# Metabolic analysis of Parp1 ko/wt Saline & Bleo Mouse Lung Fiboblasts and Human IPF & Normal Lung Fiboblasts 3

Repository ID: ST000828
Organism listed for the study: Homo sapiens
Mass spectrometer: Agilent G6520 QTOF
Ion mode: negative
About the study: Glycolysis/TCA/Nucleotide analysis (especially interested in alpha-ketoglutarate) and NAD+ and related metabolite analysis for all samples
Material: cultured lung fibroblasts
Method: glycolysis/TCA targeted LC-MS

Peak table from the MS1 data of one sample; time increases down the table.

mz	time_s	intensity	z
274.051	1700	1.1e3	-
345.089	1700	8.9e2	-
130.086	1701	9.5e2	-
724.499	1702	9.7e2	-
121.031	1702	8.7e2	-
573.483	1702	7.9e2	-
116.970	1704	1.3e3	-
269.246	1705	9.1e2	-
208.070	1707	1.3e3	-
785.979	1711	2.0e3	-
288.907	1711	7.8e2	-
844.628	1712	1.1e3	1
728.993	1714	9.3e2	-
325.185	1716	8.4e2	-
274.051	1717	1.3e3	-
793.577	1718	9.4e2	-
680.573	1719	1.5e3	-
263.055	1720	8.1e2	-
286.909	1721	9.6e2	-
1008.000	1721	8.7e2	1
253.216	1722	1.4e3	-
177.039	1722	8.0e2	-
293.177	1723	1.6e3	-
174.989	1726	9.7e2	-
258.921	1727	8.8e2	-
286.912	1729	8.9e2	-
305.021	1730	1.1e3	-
116.973	1730	9.5e2	-
1008.010	1730	8.9e2	-
309.174	1730	8.1e2	-
286.909	1730	7.9e2	-
174.955	1738	8.9e2	-
681.575	1738	8.5e2	-
116.972	1740	1.3e3	-
1034.989	1741	1.1e3	-
725.507	1742	9.2e2	-
121.030	1743	1.1e3	-
176.986	1743	1.1e3	-
279.233	1743	8.7e2	-
194.910	1744	1.2e3	-
210.929	1745	1.7e3	-
248.043	1746	1.2e3	-
673.479	1746	1.1e3	-
286.908	1747	1.2e3	-
685.589	1749	8.7e2	-
192.957	1749	8.4e2	-
325.184	1749	7.9e2	-
263.052	1750	1.1e3	-
177.040	1750	9.4e2	-
232.924	1751	1.7e3	-
194.906	1752	1.7e3	-
176.984	1752	9.4e2	-
208.069	1755	1.2e3	-
766.533	1756	7.9e2	1
174.989	1758	8.2e2	-
263.053	1759	1.0e3	-
299.004	1759	8.3e2	-
250.978	1763	7.9e2	-
194.910	1770	1.3e3	-
999.017	1772	7.9e2	-
173.956	1773	8.3e2	-
121.031	1777	1.2e3	-
156.988	1778	7.9e2	-
248.043	1779	1.3e3	-
173.005	1780	1.4e3	-
199.169	1780	8.9e2	-
755.982	1781	1.5e3	-
685.597	1782	1.3e3	-
312.172	1782	1.1e3	-
174.990	1782	7.9e2	-
208.071	1786	1.4e3	-
724.491	1791	1.3e3	-
263.054	1791	9.2e2	-
298.998	1791	8.9e2	-
723.978	1792	8.6e2	-
129.090	1793	8.7e2	-
171.103	1793	8.3e2	-
286.910	1793	7.9e2	-
274.048	1795	9.5e2	-
210.929	1797	1.6e3	-
768.525	1797	8.3e2	-
279.233	1798	1.1e3	-
959.985	1799	1.6e3	-
1034.995	1800	8.1e2	-
183.006	1801	8.5e2	-
684.595	1802	2.4e3	-
293.174	1803	1.2e3	-
210.931	1805	1.3e3	-
269.245	1805	9.0e2	-
171.137	1806	1.7e3	-
263.052	1806	1.4e3	-
271.084	1807	8.7e2	-
116.970	1809	1.5e3	-
999.013	1809	8.5e2	-
171.100	1810	9.7e2	-
173.007	1813	1.3e3	-
253.216	1815	1.5e3	-
223.021	1816	7.9e2	-
983.997	1817	2.0e3	-
194.906	1818	1.4e3	-
